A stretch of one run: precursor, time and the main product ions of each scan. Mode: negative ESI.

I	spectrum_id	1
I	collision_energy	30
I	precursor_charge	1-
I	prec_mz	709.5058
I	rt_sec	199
peak_mz | abundance
78.9592 | 557
127.0374 | 244
168.0431 | 3794
202.0788 | 8203
202.1014 | 537
203.0856 | 3623
240.2602 | 271
260.7080 | 230
321.8769 | 242
657.4996 | 1268
658.5047 | 784
659.3702 | 438
659.5130 | 10000
660.5150 | 2788

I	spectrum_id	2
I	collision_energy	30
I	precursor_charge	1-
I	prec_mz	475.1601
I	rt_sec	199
peak_mz | abundance
135.0452 | 1614
171.1031 | 477
179.0345 | 5215
185.8251 | 317
202.0788 | 10000
202.1020 | 604
203.0859 | 4858
277.2172 | 902
279.2330 | 1174

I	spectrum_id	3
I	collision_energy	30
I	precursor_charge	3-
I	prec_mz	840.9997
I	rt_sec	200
peak_mz | abundance
201.0719 | 617
202.0788 | 10000
203.0858 | 6821
205.3669 | 483
409.9859 | 860
411.9839 | 1271
429.6539 | 742
493.4880 | 546
1167.0973 | 678
1306.4694 | 504

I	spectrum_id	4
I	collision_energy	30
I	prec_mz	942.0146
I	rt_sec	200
peak_mz | abundance
202.0788 | 10000
202.1019 | 533
203.0865 | 5200
204.1278 | 321
482.9677 | 333
496.3292 | 381
497.6582 | 331
516.6636 | 608
549.9952 | 365
551.3380 | 456
551.9959 | 529
586.6660 | 838
604.3356 | 386
899.0423 | 415

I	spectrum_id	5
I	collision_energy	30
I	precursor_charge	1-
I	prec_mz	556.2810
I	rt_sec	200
peak_mz | abundance
168.0430 | 734
202.0788 | 607
203.0862 | 300
224.0694 | 290
253.2171 | 10000
254.2206 | 997
270.0746 | 458
506.2863 | 292

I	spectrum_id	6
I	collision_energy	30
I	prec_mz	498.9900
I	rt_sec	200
peak_mz | abundance
70.9460 | 244
72.9432 | 220
142.9725 | 227
195.9758 | 285
196.0379 | 828
201.0697 | 442
202.0788 | 10000
203.0863 | 5220
257.2271 | 332
301.2169 | 1323
301.9842 | 290
302.2232 | 332
303.2332 | 1078
448.3564 | 452

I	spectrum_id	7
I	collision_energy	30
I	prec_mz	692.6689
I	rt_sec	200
peak_mz | abundance
140.9762 | 248
142.9737 | 217
201.0707 | 382
202.0788 | 10000
203.0858 | 4805
353.9879 | 216
354.9861 | 225
355.9841 | 345

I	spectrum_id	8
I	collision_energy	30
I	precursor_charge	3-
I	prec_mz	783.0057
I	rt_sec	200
peak_mz | abundance
202.0788 | 10000
203.0865 | 6514
255.2338 | 988
281.2480 | 1394
328.4857 | 903
329.4828 | 895
355.9850 | 909
461.9880 | 1265
462.9900 | 1272
463.9919 | 936
488.4949 | 1023
489.4886 | 2058
490.4894 | 890
645.4670 | 928

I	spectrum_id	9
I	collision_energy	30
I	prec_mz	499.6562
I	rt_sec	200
peak_mz | abundance
78.9593 | 356
140.0117 | 270
140.9759 | 252
142.9731 | 327
195.9753 | 319
196.0376 | 1205
201.0703 | 281
202.0566 | 242
202.0788 | 10000
203.0865 | 5098
214.0488 | 426
259.2426 | 428
302.2213 | 315
303.2331 | 5527

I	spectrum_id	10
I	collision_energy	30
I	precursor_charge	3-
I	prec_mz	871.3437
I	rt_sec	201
peak_mz | abundance
202.0788 | 10000
203.0866 | 6436
233.1385 | 264
425.6558 | 367
426.3216 | 326
443.9955 | 649
746.0865 | 272
1031.4692 | 281
1441.3832 | 331

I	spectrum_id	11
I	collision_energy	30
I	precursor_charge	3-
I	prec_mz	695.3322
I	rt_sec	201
peak_mz | abundance
202.0788 | 10000
203.0863 | 6392
355.9835 | 2571
382.4853 | 2417
383.4842 | 2915
409.9856 | 2429
410.9846 | 2896
435.4899 | 2976
436.4866 | 3293
437.4854 | 2888
462.9888 | 3381
463.9865 | 3779
464.9863 | 2554
645.4829 | 6997

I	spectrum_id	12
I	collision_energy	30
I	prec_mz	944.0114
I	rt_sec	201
peak_mz | abundance
201.0708 | 375
202.0788 | 10000
203.0864 | 5015
409.9849 | 488
427.6563 | 494
515.9933 | 865
516.6589 | 840
517.3256 | 482
517.9899 | 449
534.3332 | 351
551.3297 | 636
552.6597 | 531
553.3261 | 583
570.3251 | 375

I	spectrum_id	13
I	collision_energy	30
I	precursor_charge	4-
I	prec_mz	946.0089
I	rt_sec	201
peak_mz | abundance
201.0719 | 670
202.0788 | 10000
203.0867 | 7241
623.3348 | 723
624.0010 | 624
642.3409 | 728
642.6567 | 626
643.6700 | 654
659.3336 | 622
660.0012 | 829
677.0029 | 823
677.6711 | 588
695.9975 | 742
696.6631 | 806

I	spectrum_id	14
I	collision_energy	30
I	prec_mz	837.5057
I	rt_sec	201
peak_mz | abundance
140.9766 | 452
142.9736 | 476
202.0788 | 10000
203.0861 | 4790
255.2326 | 490
324.2177 | 786
408.9891 | 389
461.9944 | 518
462.9893 | 1028
489.4931 | 651
490.4899 | 507
491.4823 | 382
515.9930 | 399
516.9897 | 443

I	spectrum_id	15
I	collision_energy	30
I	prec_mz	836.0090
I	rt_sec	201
peak_mz | abundance
140.9759 | 3743
142.9729 | 3149
202.0788 | 10000
203.0863 | 5371
355.9835 | 2205
435.4882 | 2080
460.9937 | 2155
461.9905 | 3748
462.9886 | 3669
463.9872 | 2539
488.4930 | 3025
489.4898 | 3113
490.4879 | 2102
515.9919 | 2339

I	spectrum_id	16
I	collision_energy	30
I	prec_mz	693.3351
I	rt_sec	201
peak_mz | abundance
140.9756 | 377
142.9730 | 266
201.0712 | 281
202.0788 | 10000
203.0859 | 5010
353.9868 | 261
354.9881 | 373
355.9848 | 348
407.9887 | 275
408.9859 | 272

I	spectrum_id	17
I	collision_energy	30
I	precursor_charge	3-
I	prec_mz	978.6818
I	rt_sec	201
peak_mz | abundance
201.0735 | 532
202.0556 | 735
202.0788 | 10000
202.1017 | 471
203.0865 | 7588
479.9920 | 597
480.6563 | 795
481.3330 | 536
496.9964 | 645
497.6628 | 620
498.3263 | 1725
498.9928 | 820
1787.9083 | 422
2377.9871 | 426

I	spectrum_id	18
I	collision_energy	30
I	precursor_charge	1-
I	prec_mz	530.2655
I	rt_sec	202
peak_mz | abundance
168.0429 | 776
202.0788 | 3372
203.0863 | 1995
224.0693 | 371
225.1866 | 239
227.2016 | 10000
228.2052 | 726
255.2327 | 361
270.0743 | 479
478.3325 | 369
479.3319 | 296
480.2696 | 307

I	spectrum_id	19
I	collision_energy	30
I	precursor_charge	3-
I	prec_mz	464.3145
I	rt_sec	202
peak_mz | abundance
195.9772 | 303
196.0383 | 1288
200.6880 | 239
202.0398 | 258
202.0550 | 457
202.0788 | 10000
203.0864 | 5366
267.2310 | 488
267.2680 | 322
279.4653 | 215
464.3143 | 8965
559.9583 | 244
701.1079 | 236

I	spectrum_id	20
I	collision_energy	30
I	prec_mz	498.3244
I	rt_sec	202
peak_mz | abundance
140.0116 | 269
140.9763 | 350
142.9736 | 272
195.9765 | 372
196.0379 | 1230
201.0706 | 491
202.0579 | 247
202.0788 | 10000
203.0859 | 5522
214.0486 | 328
257.2271 | 713
301.2173 | 2654
302.2217 | 258
448.3564 | 333

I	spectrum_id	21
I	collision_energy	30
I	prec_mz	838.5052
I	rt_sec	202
peak_mz | abundance
142.9734 | 602
195.9771 | 436
201.0722 | 363
202.0788 | 10000
203.0864 | 5620
438.4849 | 402
462.9870 | 479
463.9901 | 709
464.9871 | 532
489.4898 | 356
490.4922 | 427
491.4861 | 811
516.9922 | 511
543.4869 | 359

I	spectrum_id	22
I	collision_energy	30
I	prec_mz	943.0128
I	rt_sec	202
peak_mz | abundance
202.0788 | 10000
203.0860 | 4756
426.9863 | 1562
497.6588 | 1573
498.3248 | 1534
498.9885 | 1694
515.3267 | 1499
515.9924 | 2729
516.6598 | 2053
550.6605 | 1919
551.3283 | 2754
551.9932 | 2286
552.6575 | 2227
586.6640 | 1600

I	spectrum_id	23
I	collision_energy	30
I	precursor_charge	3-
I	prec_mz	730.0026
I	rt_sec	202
peak_mz | abundance
188.7774 | 242
201.0721 | 311
202.0788 | 10000
203.0860 | 5840
320.7596 | 233
462.9954 | 307
463.9922 | 534
773.2778 | 243
1020.5797 | 263

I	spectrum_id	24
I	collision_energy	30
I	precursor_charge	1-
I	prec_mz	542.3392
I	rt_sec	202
peak_mz | abundance
201.0732 | 241
202.0788 | 10000
203.0862 | 5752
224.0683 | 469
490.3288 | 482
491.3348 | 394
492.3452 | 3457
493.3502 | 591

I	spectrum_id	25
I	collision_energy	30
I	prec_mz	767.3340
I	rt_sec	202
peak_mz | abundance
201.0700 | 361
202.0788 | 10000
203.0862 | 5298
253.2179 | 669
255.2334 | 428
463.9888 | 272
464.9851 | 310
566.2479 | 211

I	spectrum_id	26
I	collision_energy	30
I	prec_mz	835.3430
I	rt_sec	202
peak_mz | abundance
140.9764 | 418
142.9735 | 245
201.0708 | 393
202.0788 | 10000
203.0860 | 4990
390.9864 | 235
435.4899 | 235
460.9935 | 613
461.9902 | 406
462.9914 | 237
487.4937 | 235
488.4925 | 406
489.4866 | 231
515.9959 | 239

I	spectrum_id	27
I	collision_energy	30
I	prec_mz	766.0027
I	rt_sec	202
peak_mz | abundance
191.1030 | 207
201.0710 | 536
202.0788 | 10000
203.0863 | 5874
253.2179 | 540
255.2331 | 246
435.4900 | 262
437.4865 | 213
605.2654 | 230

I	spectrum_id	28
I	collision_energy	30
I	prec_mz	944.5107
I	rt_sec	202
peak_mz | abundance
201.0708 | 510
202.0788 | 10000
203.0865 | 5181
427.6549 | 486
499.6596 | 449
515.9952 | 643
534.3265 | 415
551.3259 | 422
551.9925 | 399
552.6580 | 1139
553.3260 | 612
569.6604 | 406
571.0001 | 409
588.6643 | 487

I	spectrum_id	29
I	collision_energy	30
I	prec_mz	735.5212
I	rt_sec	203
peak_mz | abundance
78.9593 | 912
131.0599 | 325
168.0431 | 2722
182.9361 | 311
201.0727 | 532
202.0554 | 572
202.0788 | 9712
202.1019 | 588
203.0863 | 5483
440.1022 | 286
624.1246 | 319
685.5282 | 10000
686.5330 | 2668

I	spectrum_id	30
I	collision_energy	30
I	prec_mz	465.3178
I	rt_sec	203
peak_mz | abundance
78.9590 | 3886
140.0117 | 4828
196.0379 | 10000
197.0411 | 960
202.0788 | 2165
203.0862 | 1126
224.0692 | 613
267.2685 | 3469
268.2727 | 1082
269.2476 | 622
403.2605 | 1319
404.2629 | 641
416.2926 | 611
465.3172 | 7536

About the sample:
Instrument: Thermo Orbitrap Exploris 120
Preparation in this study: Cells scraped in cold 80% methanol, sonicated, dried under nitrogen, reconstituted; HILIC (BEH Amide) negative-mode Orbitrap Exploris 120, m/z 70-1050, MS2 HCD; pooled QC injected every 10 runs.
This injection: run type: pooled QC; material: Tumor cells; chromatography: HILIC; ACQUITY UPLC BEH Amide (150 x 2.1 mm, 1.7 μm)
Data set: Comparative Untargeted Metabolomics of TIGAR-Knockout and Control HT29 CL.16E Cells
Repository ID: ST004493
